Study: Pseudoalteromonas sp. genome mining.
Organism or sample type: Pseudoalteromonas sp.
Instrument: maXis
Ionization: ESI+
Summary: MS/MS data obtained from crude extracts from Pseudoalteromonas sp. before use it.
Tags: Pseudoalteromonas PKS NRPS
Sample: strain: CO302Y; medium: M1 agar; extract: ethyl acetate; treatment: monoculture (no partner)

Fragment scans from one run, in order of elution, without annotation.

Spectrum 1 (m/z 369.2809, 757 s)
367.2421 64 | 367.1771 66 | 354.2698 34 | 353.2523 68 | 351.2403 100 | 339.2407 40 | 319.3046 35 | 305.2126 32
300.1953 37 | 295.1576 36 | 289.1360 33 | 286.1639 35 | 279.1324 33 | 268.0992 34 | 238.2463 34 | 229.1189 33
213.1555 47 | 211.1397 35 | 186.1171 38 | 183.0285 38 | 168.0952 44 | 166.0826 64 | 161.0377 35 | 151.0547 48
150.1250 32 | 136.1124 37 | 114.0893 36 | 107.0840 44

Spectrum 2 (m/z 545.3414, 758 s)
543.3885 45 | 524.3403 21 | 487.3199 10 | 469.3142 9 | 447.2993 7 | 429.2730 8 | 398.3268 7 | 397.3090 14
396.3105 100 | 371.2391 18 | 296.2188 30 | 263.1263 10 | 252.2277 10 | 251.1235 9 | 231.1043 10 | 201.0897 7
198.0804 16 | 197.0785 91 | 177.1114 8 | 175.1382 9 | 157.1188 37 | 122.1019 8

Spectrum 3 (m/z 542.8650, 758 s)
540.3810 5 | 524.3373 7 | 499.2664 6 | 487.3199 4 | 429.2836 8 | 411.2684 4 | 396.3083 19 | 296.2235 6
295.1826 4 | 263.1216 5 | 245.1131 5 | 237.1086 12 | 235.0991 5 | 231.1003 7 | 221.0843 5 | 219.0995 6
217.1169 5 | 198.0803 11 | 197.0783 100 | 195.1001 4 | 181.0807 5 | 163.1454 4 | 161.1300 6 | 157.1214 18
154.1189 5 | 149.1313 6 | 121.1003 9 | 107.0809 5

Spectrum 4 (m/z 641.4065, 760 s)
639.4627 24 | 639.4293 19 | 639.3707 29 | 623.3924 18 | 621.4282 28 | 545.3630 17 | 505.3483 22 | 487.3263 18
447.2939 43 | 430.2799 19 | 429.2719 31 | 389.2439 40 | 371.2397 25 | 357.1433 25 | 356.1391 29 | 331.2066 54
313.1934 30 | 291.2169 27 | 255.1538 32 | 244.1599 29 | 233.1735 98 | 197.0830 27 | 186.1206 56 | 175.1303 87
132.0729 16 | 118.0813 68 | 117.0911 100 | 115.0811 17

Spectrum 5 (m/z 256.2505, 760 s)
238.1513 22 | 225.1559 44 | 212.1263 100 | 211.1098 22 | 210.1639 19 | 210.1131 89 | 195.1093 20 | 186.1926 26
182.0783 24 | 167.0705 32 | 158.0768 25 | 155.0767 22 | 150.0874 25 | 149.0925 24 | 136.0728 26 | 116.1035 51
112.0806 22 | 103.0945 31 | 102.0886 83 | 96.0742 25

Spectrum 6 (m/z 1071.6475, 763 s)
1069.7517 37 | 1068.7511 80 | 1067.7450 70 | 550.3588 2 | 549.3417 5 | 548.3411 36 | 547.3392 100 | 371.0995 2
355.0678 6 | 108.0829 2

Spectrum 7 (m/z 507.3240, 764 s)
507.3170 9 | 505.3019 100 | 504.2855 9 | 487.3045 10 | 447.2867 8 | 444.2773 8 | 423.2924 8 | 376.2340 22
375.2417 32 | 339.2337 15 | 331.1865 8 | 298.2805 12 | 294.1435 9 | 280.2626 8 | 277.1816 8 | 253.1461 14
251.1251 9 | 238.2515 8 | 237.1169 10 | 235.0956 8 | 209.1239 8 | 201.1443 8 | 197.0765 57 | 179.0490 8
177.1595 11 | 165.0474 8 | 136.0573 8 | 133.0982 12

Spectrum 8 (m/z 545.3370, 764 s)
398.3158 3 | 397.3116 26 | 396.3091 100 | 368.3142 2 | 297.2224 14 | 296.2201 69 | 278.2094 3 | 270.1685 3
253.2347 7 | 252.2298 44 | 250.2144 3 | 170.0795 11

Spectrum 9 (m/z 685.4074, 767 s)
683.4734 99 | 683.4340 50 | 682.4499 55 | 682.2857 49 | 679.4785 100 | 656.8377 51 | 641.4426 56 | 621.4142 62
615.5168 46 | 603.4095 61 | 578.0346 50 | 563.3684 57 | 505.3320 81 | 496.3206 56 | 487.3121 54 | 477.3065 57
467.3121 90 | 447.2967 47 | 440.1978 45 | 438.2847 84 | 356.1265 46 | 339.2485 51 | 338.1212 54 | 297.2892 56
277.2142 60 | 227.1930 57 | 136.0724 80 | 124.0828 97

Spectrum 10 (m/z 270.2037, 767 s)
268.1956 2 | 268.1182 3 | 256.1230 2 | 227.1588 5 | 226.1414 29 | 225.1569 100 | 207.1470 26 | 206.9636 3
194.1186 4 | 187.1165 2 | 185.1049 3 | 171.1093 3 | 170.1145 3 | 169.1057 4 | 169.0765 5 | 168.0997 59
167.1162 27 | 146.0974 3 | 140.1048 12 | 128.0980 2 | 126.0893 10 | 124.0792 3 | 124.0210 6 | 123.0761 3
112.0766 5 | 111.0782 3 | 108.0752 3 | 98.0581 18

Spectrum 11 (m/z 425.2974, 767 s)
409.3152 5 | 408.3069 23 | 407.3040 72 | 389.2950 6 | 382.2248 4 | 365.2622 4 | 352.2393 4 | 351.2431 7
341.2591 3 | 340.2447 24 | 339.2407 100 | 323.2374 7 | 296.2369 4 | 251.1211 5 | 246.1832 17 | 239.1116 8
218.1871 4 | 208.2042 10 | 207.1936 16 | 206.1880 12 | 200.1072 5 | 178.1567 4 | 176.0989 4 | 137.1166 7
136.1101 24 | 110.0927 6 | 98.0941 4 | 97.0852 11

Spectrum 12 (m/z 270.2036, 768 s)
230.1363 2 | 226.1453 18 | 225.1582 100 | 225.1257 3 | 224.1294 3 | 210.1178 2 | 208.1435 2 | 207.1487 23
179.1109 3 | 169.1023 5 | 169.0889 5 | 168.1017 32 | 167.1147 21 | 163.1101 2 | 154.0859 2 | 150.0901 3
140.1063 24 | 139.1215 2 | 139.0651 2 | 126.0877 11 | 98.0584 3 | 95.0816 2

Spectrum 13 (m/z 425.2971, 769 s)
409.3070 3 | 408.3060 18 | 407.3032 72 | 379.3079 3 | 351.2360 4 | 350.2404 4 | 341.2548 4 | 340.2466 25
339.2415 100 | 323.2456 8 | 311.2451 5 | 296.2351 4 | 247.1853 4 | 246.1829 16 | 241.1344 4 | 240.1292 4
208.2028 6 | 207.1959 21 | 206.1892 12 | 200.1046 7 | 178.1587 3 | 164.1368 4 | 150.0878 4 | 137.1137 5
136.1101 29 | 134.0965 4 | 110.0941 5 | 97.0868 8

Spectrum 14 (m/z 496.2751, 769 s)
494.3280 4 | 493.3392 5 | 480.2932 4 | 479.2882 28 | 478.2842 57 | 475.3695 4 | 367.1595 5 | 366.1570 15
365.1514 30 | 349.2248 5 | 340.2439 22 | 339.2401 61 | 338.1398 4 | 323.2477 35 | 251.1063 6 | 247.1833 4
237.0968 4 | 211.1171 4 | 207.1950 4 | 206.1870 3 | 157.0432 8 | 156.0411 100 | 136.1103 7 | 131.0651 5
130.0625 58 | 129.0501 5 | 128.0475 40 | 110.0918 5

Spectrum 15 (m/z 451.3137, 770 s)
435.3242 6 | 434.3226 23 | 433.3164 100 | 406.3303 4 | 405.3259 10 | 378.2621 5 | 377.2476 7 | 367.2676 6
365.2579 5 | 349.2614 5 | 321.1926 4 | 307.1808 3 | 270.1863 7 | 263.1169 4 | 252.1188 4 | 251.1178 6
234.2165 4 | 232.2016 8 | 222.1154 3 | 220.2018 4 | 200.1033 3 | 186.0869 4 | 148.1083 7 | 135.1024 5
134.0935 8 | 122.0975 3 | 121.0844 5 | 96.0802 3

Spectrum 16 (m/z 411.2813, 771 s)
395.2846 3 | 394.2925 24 | 393.2918 63 | 351.2379 7 | 340.2415 33 | 339.2422 100 | 326.2306 5 | 325.2219 15
311.2460 8 | 281.1666 4 | 279.1432 4 | 246.1832 22 | 241.1239 4 | 239.1188 5 | 232.1672 7 | 210.2246 7
208.2008 7 | 207.1951 16 | 206.1876 14 | 193.1811 7 | 190.1264 5 | 174.0900 4 | 164.1405 4 | 162.0928 4
150.1244 4 | 137.1232 5 | 136.1094 31 | 97.0864 7

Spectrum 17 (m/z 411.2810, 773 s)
394.2906 15 | 393.2878 62 | 375.2870 4 | 352.2485 3 | 351.2392 4 | 350.2432 4 | 341.2425 5 | 340.2471 16
339.2404 100 | 325.2236 4 | 323.2560 4 | 311.2469 7 | 253.1344 4 | 247.1805 4 | 246.1851 24 | 239.1144 4
237.1118 3 | 225.0965 3 | 208.2040 8 | 207.1946 15 | 206.1854 7 | 190.1184 4 | 162.0914 3 | 150.1218 4
147.1022 4 | 137.1141 3 | 136.1082 32 | 97.0863 6

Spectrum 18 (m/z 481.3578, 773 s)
465.3765 6 | 464.3712 41 | 463.3677 100 | 436.3747 2 | 435.3671 3 | 353.2541 4 | 352.2923 2 | 351.2373 3
340.2424 2 | 339.2410 7 | 337.2241 3 | 323.2442 7 | 260.1968 2 | 256.1661 3 | 246.1840 3 | 242.1537 2
239.1159 6 | 223.1251 3 | 221.2073 3 | 220.2048 6 | 208.2009 4 | 207.1970 6 | 206.1879 7 | 150.0898 2
137.1138 3 | 136.1092 15 | 111.1024 2 | 97.0870 5

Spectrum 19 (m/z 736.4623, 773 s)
734.5502 12 | 734.4823 13 | 734.0192 12 | 733.5602 28 | 733.4474 17 | 680.4593 12 | 679.4470 19 | 607.3900 15
583.3953 20 | 572.0344 11 | 563.3667 18 | 561.3737 11 | 496.3382 14 | 437.2621 17 | 393.2866 18 | 351.2358 13
255.1519 12 | 249.1678 12 | 194.1151 18 | 191.1257 45 | 190.1280 12 | 177.1111 11 | 175.1298 12 | 134.0875 17
133.0839 100 | 131.0849 25 | 129.0942 14 | 117.0866 12

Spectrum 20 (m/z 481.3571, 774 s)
479.3262 6 | 478.3150 4 | 465.3739 7 | 464.3721 43 | 463.3667 100 | 449.3621 4 | 434.2058 4 | 393.2823 4
353.2624 8 | 352.3029 5 | 351.2377 5 | 339.2448 9 | 260.1995 7 | 246.1819 7 | 239.1151 6 | 226.2137 5
222.2204 5 | 220.1997 5 | 207.1925 7 | 206.1917 7 | 178.1244 4 | 162.0953 4 | 137.1162 5 | 136.1100 15
117.0720 4 | 110.0971 4 | 97.0852 9 | 96.0799 7

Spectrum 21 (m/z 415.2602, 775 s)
413.2768 100 | 397.2591 24 | 382.2842 25 | 381.2827 89 | 375.0832 21 | 369.2509 20 | 363.1855 22 | 355.1862 18
337.2393 22 | 336.2222 27 | 310.1334 17 | 301.1390 21 | 291.1597 24 | 284.1561 20 | 221.1610 18 | 194.0902 18
189.0102 22 | 182.0925 19 | 177.1380 25 | 171.1151 19 | 159.1169 24 | 134.1008 19 | 133.1019 29 | 126.0887 26
109.1001 19

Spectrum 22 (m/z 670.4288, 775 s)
668.3576 64 | 667.4794 23 | 667.4218 26 | 633.4633 48 | 619.9854 24 | 454.3017 22 | 447.2902 25 | 431.1237 27
430.0960 22 | 429.0794 45 | 361.0257 53 | 360.0233 42 | 359.0252 100 | 355.0711 57 | 343.0117 52 | 342.0222 25
341.0139 36 | 321.2442 27 | 291.2156 29 | 239.0940 21 | 233.1688 31 | 225.0452 22 | 221.1367 24 | 186.1201 42
175.1332 41 | 147.0612 24 | 118.0984 22 | 117.0944 59

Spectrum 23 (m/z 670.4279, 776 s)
668.4463 37 | 668.4060 30 | 667.5179 65 | 667.4096 41 | 634.4749 32 | 563.3751 45 | 487.3269 30 | 448.2770 34
430.1077 32 | 377.1753 43 | 361.0254 38 | 360.0384 31 | 359.0262 57 | 357.3118 31 | 355.0561 64 | 342.0211 43
341.0195 29 | 340.7820 29 | 331.2106 36 | 313.2110 44 | 311.3026 30 | 233.1758 66 | 225.0389 34 | 224.1697 33
186.1245 62 | 164.0727 29 | 131.0674 29 | 117.0895 100

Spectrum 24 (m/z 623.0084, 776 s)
621.4171 5 | 576.4558 5 | 575.4471 8 | 574.4299 9 | 559.0147 14 | 558.0131 52 | 541.0052 11 | 540.0062 100
494.0046 5 | 478.9887 5 | 477.9897 40 | 476.0014 12 | 457.9853 7 | 455.9852 21 | 415.9740 17 | 413.9742 14
395.9621 7 | 393.9686 14 | 391.9807 7 | 373.9557 5 | 351.9531 7 | 349.9655 7 | 340.2472 7 | 331.9545 19
290.9329 11 | 287.9502 7 | 269.9333 12 | 229.9778 6

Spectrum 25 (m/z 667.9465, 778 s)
665.4799 24 | 665.3937 19 | 633.4800 16 | 603.4236 14 | 563.3940 25 | 552.3243 15 | 546.3737 18 | 545.3588 18
487.3281 30 | 447.2911 19 | 413.2668 37 | 389.2499 23 | 359.0250 28 | 355.0686 16 | 339.2445 16 | 325.2264 15
311.2914 31 | 244.1711 21 | 234.1756 23 | 233.1746 74 | 215.1465 14 | 213.1532 14 | 176.1329 25 | 175.1285 100
157.1192 15 | 118.0912 14 | 117.0882 42 | 117.0501 18

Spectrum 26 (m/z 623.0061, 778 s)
621.4451 8 | 620.4590 6 | 559.0203 5 | 558.0244 38 | 541.0459 5 | 541.0026 8 | 540.0067 100 | 478.9701 7
477.9883 37 | 475.9903 20 | 457.9818 9 | 455.9885 20 | 415.9796 12 | 414.2624 8 | 413.9726 14 | 413.2693 9
395.9648 6 | 393.9720 36 | 353.9602 7 | 352.9474 8 | 331.9486 6 | 291.9304 11 | 290.9298 7 | 287.9551 5
269.9407 8 | 227.9187 5 | 204.9765 5 | 167.9386 6

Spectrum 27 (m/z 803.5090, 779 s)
415.2719 4 | 414.2688 26 | 413.2648 100 | 301.1391 10

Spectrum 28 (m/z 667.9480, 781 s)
665.4702 15 | 665.4274 14 | 661.4434 13 | 633.4679 14 | 621.4153 19 | 563.3792 33 | 505.3360 13 | 448.2889 15
447.2893 21 | 429.2783 15 | 389.2563 22 | 377.1803 43 | 371.2426 13 | 349.2546 18 | 339.2460 22 | 331.2062 20
313.2032 12 | 291.2137 36 | 273.1944 12 | 244.1615 23 | 234.1766 26 | 233.1723 79 | 186.1225 22 | 183.1047 13
176.1346 20 | 175.1305 100 | 157.0980 22 | 117.0888 79

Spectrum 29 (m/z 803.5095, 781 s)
801.5266 14 | 801.3779 5 | 800.5372 7 | 800.3989 4 | 800.2218 5 | 799.8844 8 | 799.5315 10 | 795.5307 5
737.5168 8 | 679.4597 4 | 612.4055 5 | 584.3959 4 | 583.3894 7 | 554.8820 4 | 525.3597 4 | 505.3285 7
497.3422 5 | 467.3141 5 | 447.2923 7 | 414.2655 33 | 413.2643 100 | 351.2277 4 | 301.1406 13 | 180.1037 5
177.1131 7 | 124.0806 5 | 117.0869 8 | 115.0748 5

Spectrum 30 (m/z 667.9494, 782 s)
665.4287 25 | 633.4655 17 | 621.4178 42 | 563.3762 22 | 505.3314 37 | 487.3378 18 | 467.3046 17 | 447.2989 44
429.2826 17 | 389.2480 36 | 377.1767 35 | 353.2605 16 | 351.2274 16 | 340.2385 20 | 339.2467 19 | 331.2130 15
313.1975 29 | 291.2123 40 | 255.1620 20 | 233.1738 67 | 215.1425 20 | 186.1187 31 | 175.1323 100 | 157.1204 26
157.1006 18 | 124.0749 18 | 117.0882 68 | 117.0518 22

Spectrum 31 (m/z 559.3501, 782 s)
412.3295 7 | 411.3285 28 | 410.3251 100 | 382.3314 3 | 312.2401 3 | 311.2383 11 | 310.2360 54 | 270.1642 4
267.2502 6 | 266.2451 37 | 264.2279 3 | 170.0793 8

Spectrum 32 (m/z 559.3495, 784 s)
557.4080 4 | 503.3644 3 | 412.3286 6 | 411.3299 31 | 410.3260 100 | 394.3260 2 | 382.3317 5 | 313.1855 2
311.2396 14 | 310.2351 52 | 307.1137 3 | 292.2159 3 | 270.1627 2 | 267.2471 6 | 266.2458 38 | 264.2297 7
195.0559 2 | 177.0872 2 | 171.0848 4 | 170.0790 14 | 117.0700 2 | 97.0887 3

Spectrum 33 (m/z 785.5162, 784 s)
783.7776 28 | 783.5568 33 | 783.5092 31 | 783.1946 25 | 783.0657 21 | 782.1898 23 | 737.5135 22 | 679.4554 17
621.4238 24 | 525.8391 22 | 525.3574 29 | 505.3317 20 | 496.3368 18 | 467.3081 39 | 438.2901 27 | 429.2772 18
389.2456 20 | 369.2573 18 | 244.1661 20 | 231.1899 20 | 215.1435 35 | 186.1207 42 | 185.1325 24 | 173.1529 100
146.0928 39 | 117.0875 35

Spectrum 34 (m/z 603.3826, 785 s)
601.5344 52 | 601.3915 75 | 600.7166 53 | 566.3383 39 | 543.3262 62 | 505.3487 38 | 467.8082 50 | 447.3499 39
435.3286 68 | 429.2839 67 | 403.2501 38 | 371.2367 57 | 352.2371 66 | 351.1890 37 | 339.2433 74 | 333.2102 37
279.1519 38 | 238.1624 37 | 215.1641 72 | 205.1412 53 | 175.1306 42 | 157.1210 100 | 151.0791 66 | 144.1016 49
144.0780 53 | 143.0686 35 | 133.0790 48 | 99.0774 78

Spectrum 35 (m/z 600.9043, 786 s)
598.4422 19 | 597.4092 15 | 585.3883 17 | 545.3690 16 | 543.3018 11 | 487.3345 12 | 449.2318 11 | 447.2891 12
435.3268 11 | 430.2751 11 | 429.2818 32 | 394.1980 11 | 389.2514 12 | 372.2408 18 | 371.2358 20 | 353.2184 21
340.2332 11 | 339.2414 21 | 331.2054 14 | 295.1866 16 | 217.1321 12 | 206.1413 14 | 166.0921 11 | 160.0773 11
157.1214 100 | 133.0881 12 | 123.0380 11 | 115.0692 16

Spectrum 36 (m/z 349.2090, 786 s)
347.1815 29 | 334.1962 31 | 293.1328 28 | 278.2801 49 | 278.1467 31 | 265.1367 33 | 264.1655 26 | 264.1303 35
263.1122 26 | 254.0927 27 | 252.1382 24 | 251.1093 100 | 250.1054 26 | 237.1013 47 | 236.0891 24 | 235.0919 24
223.1405 30 | 222.1184 36 | 219.1167 34 | 207.0908 28 | 204.1632 24 | 186.1259 35 | 155.0462 35 | 142.0765 29
111.0544 28

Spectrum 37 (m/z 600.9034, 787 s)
598.4260 10 | 598.3947 11 | 585.3855 16 | 563.3624 16 | 545.3643 13 | 429.2831 23 | 411.2723 15 | 389.2447 11
371.2372 17 | 353.2347 11 | 331.2534 10 | 331.2072 10 | 295.1840 11 | 274.2130 10 | 233.1724 25 | 215.1623 45
206.1358 16 | 188.1032 10 | 177.1198 11 | 175.1275 22 | 158.1233 16 | 157.1191 100 | 115.0705 26

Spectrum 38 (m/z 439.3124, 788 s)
437.3577 5 | 422.3248 27 | 421.3182 65 | 403.2920 5 | 403.2642 5 | 397.2510 6 | 396.2523 9 | 393.3271 11
366.2534 9 | 365.2596 6 | 354.2643 15 | 353.2578 100 | 337.2605 10 | 309.2030 5 | 282.0704 5 | 279.1440 6
260.1975 19 | 241.1301 6 | 222.1077 6 | 221.2114 11 | 220.2021 19 | 178.1546 6 | 152.0508 6 | 150.1234 5
150.0905 5 | 137.1129 5 | 136.1093 38 | 124.1121 5

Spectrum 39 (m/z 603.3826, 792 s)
601.4451 11 | 601.3910 18 | 583.3809 12 | 582.3710 11 | 487.3366 15 | 469.3109 14 | 429.2778 25 | 372.2400 12
371.2391 28 | 353.2319 12 | 339.2365 13 | 313.1976 15 | 295.1870 24 | 291.2157 11 | 273.2044 17 | 255.1581 17
235.1571 17 | 215.1610 14 | 210.1167 16 | 206.1382 16 | 177.1191 12 | 158.1231 27 | 157.1210 100 | 115.0748 16

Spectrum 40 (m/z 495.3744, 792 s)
495.3772 4 | 479.3869 9 | 478.3836 47 | 477.3821 100 | 459.3786 4 | 449.3819 7 | 435.3313 4 | 366.2626 4
365.2623 4 | 353.2527 4 | 351.2376 3 | 339.2465 7 | 338.2242 3 | 270.1829 4 | 256.1678 4 | 252.1145 3
246.1845 3 | 222.2207 5 | 221.2085 7 | 220.2046 7 | 208.2018 6 | 207.1950 13 | 206.1901 7 | 150.0925 3
137.1154 4 | 136.1094 21 | 102.1208 3 | 97.0734 3

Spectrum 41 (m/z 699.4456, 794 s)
697.4581 46 | 697.3390 39 | 697.2338 22 | 696.9429 32 | 696.7105 24 | 691.6343 21 | 679.7648 35 | 679.4481 27
633.4288 27 | 487.3295 59 | 447.2789 31 | 438.7863 28 | 389.2479 51 | 359.0316 22 | 331.2096 39 | 299.0592 19
291.2132 29 | 277.2090 22 | 246.1131 42 | 244.1651 21 | 239.8165 19 | 233.1684 30 | 215.1401 27 | 186.1250 79
175.1314 100 | 157.1195 35 | 131.0683 24 | 117.0891 85

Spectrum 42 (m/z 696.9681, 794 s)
696.9612 33 | 694.4588 38 | 694.1293 17 | 693.4681 25 | 679.4616 28 | 563.3737 20 | 525.3461 31 | 505.3119 21
496.8363 18 | 496.3333 34 | 487.3293 25 | 409.2659 21 | 389.2496 25 | 371.2429 26 | 339.2407 22 | 331.2078 23
313.1910 23 | 291.2125 25 | 255.1485 19 | 244.1624 31 | 234.1771 20 | 233.1711 74 | 215.1403 19 | 212.1299 23
190.1183 18 | 186.1237 97 | 175.1299 100 | 117.0895 70

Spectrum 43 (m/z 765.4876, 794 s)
763.5337 100 | 762.4985 17 | 762.0103 24 | 679.4592 17 | 621.4186 16 | 563.3723 20 | 505.3387 13 | 496.3330 11
487.3238 18 | 467.8043 13 | 467.3075 14 | 447.2969 15 | 438.2855 12 | 409.2684 14 | 389.2448 12 | 331.2062 11
255.1525 14 | 233.1735 23 | 202.0937 11 | 197.0839 12 | 191.1252 23 | 186.1221 16 | 175.1291 18 | 133.0824 65
124.0831 11 | 117.0893 21 | 102.1233 19 | 101.0693 14

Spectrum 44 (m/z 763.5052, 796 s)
761.7704 67 | 761.5162 59 | 737.5050 21 | 621.4175 27 | 612.4083 38 | 563.3834 26 | 525.8645 27 | 525.3715 29
516.3364 30 | 505.3232 29 | 467.3089 24 | 447.2918 22 | 438.7814 20 | 438.2878 21 | 409.7649 24 | 255.1523 20
249.1650 41 | 233.1693 39 | 197.0792 28 | 192.1363 21 | 191.1276 100 | 186.1218 47 | 175.1251 35 | 165.0997 30
157.1004 21 | 133.0856 97 | 131.0833 26 | 131.0367 20

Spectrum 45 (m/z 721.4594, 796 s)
719.4963 59 | 719.2143 36 | 718.2156 54 | 698.7892 38 | 687.4180 60 | 680.4795 43 | 679.4534 46 | 664.4562 30
663.4499 30 | 651.4285 62 | 615.4600 64 | 593.3322 32 | 554.8780 32 | 447.2902 32 | 339.2372 40 | 321.2410 32
299.1742 38 | 295.2180 40 | 281.2469 29 | 278.2201 40 | 277.2188 61 | 264.2391 46 | 237.1571 37 | 233.1697 38
161.1160 100 | 117.0887 43 | 109.0745 30 | 103.0766 95

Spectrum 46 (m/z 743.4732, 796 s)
741.4923 49 | 741.2435 44 | 740.7421 38 | 740.4839 38 | 740.2415 45 | 739.7313 35 | 737.5083 49 | 679.4543 40
621.4073 58 | 554.3684 38 | 525.8596 45 | 525.3448 55 | 505.3342 43 | 357.2480 37 | 273.1954 40 | 233.1736 42
231.1493 39 | 205.1408 75 | 201.1244 45 | 197.0772 49 | 190.1216 50 | 186.1028 38 | 177.1111 35 | 175.1310 44
172.1053 98 | 147.0992 100 | 133.0824 46 | 115.0708 35

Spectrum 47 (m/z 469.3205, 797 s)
452.3419 9 | 451.3365 19 | 421.3175 28 | 412.2831 9 | 395.2705 49 | 379.2537 8 | 378.2609 17 | 377.2577 100
368.2776 5 | 365.2619 9 | 354.2618 17 | 353.2522 69 | 349.2614 14 | 325.2615 7 | 295.1451 6 | 265.1350 17
260.1921 14 | 251.1258 6 | 238.1079 6 | 224.2339 16 | 221.2110 15 | 220.1979 6 | 183.0100 6 | 170.0917 6
168.0808 6 | 152.1015 7 | 136.1095 16 | 135.0836 7

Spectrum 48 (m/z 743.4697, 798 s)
741.5585 33 | 741.4980 53 | 740.2427 78 | 739.9888 42 | 738.5252 41 | 679.4550 37 | 563.3655 37 | 496.3285 55
467.8089 42 | 458.3061 39 | 447.2931 76 | 321.2413 42 | 311.2962 45 | 273.1898 44 | 263.1871 45 | 259.1488 39
248.1657 34 | 233.1717 36 | 206.1425 46 | 205.1366 100 | 197.0789 44 | 186.1180 54 | 182.0979 37 | 175.1276 56
172.1095 36 | 131.0859 33 | 129.0922 33 | 102.0664 54

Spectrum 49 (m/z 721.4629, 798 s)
719.4985 55 | 719.3604 30 | 719.2344 48 | 718.9807 54 | 707.9643 37 | 699.1181 31 | 689.4131 34 | 688.4139 34
687.4200 84 | 651.4341 72 | 615.4564 78 | 607.3943 67 | 607.3667 55 | 583.8925 48 | 409.2686 31 | 401.3045 29
377.2551 38 | 313.1985 61 | 299.1837 30 | 277.2181 100 | 233.1741 37 | 209.1422 34 | 208.1337 43 | 186.1212 47
179.1133 84 | 177.1142 37 | 161.1133 72 | 103.0761 29

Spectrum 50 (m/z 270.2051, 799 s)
237.1465 2 | 227.1478 3 | 227.1260 2 | 226.1417 22 | 225.1568 100 | 224.1061 2 | 208.1504 10 | 207.1469 24
195.0940 2 | 176.1000 2 | 169.1012 4 | 168.0994 47 | 167.1157 15 | 151.0993 3 | 150.0925 2 | 140.1073 9
126.0902 5 | 122.0889 2 | 112.1209 3 | 112.0740 6 | 100.0673 5 | 98.0571 14 | 97.0759 3

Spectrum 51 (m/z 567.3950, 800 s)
565.4509 65 | 565.4106 82 | 564.5032 66 | 550.3500 42 | 549.3998 43 | 546.4346 40 | 520.4772 40 | 520.4233 41
520.3553 49 | 501.3422 40 | 477.1991 100 | 465.3088 39 | 416.3260 46 | 353.2524 40 | 350.2341 39 | 348.1449 47
330.2437 40 | 315.0672 39 | 314.1935 47 | 313.1815 61 | 311.2950 71 | 299.2980 53 | 288.1396 39 | 275.1617 69
254.9804 43 | 253.1098 46 | 208.2077 41 | 151.1059 49
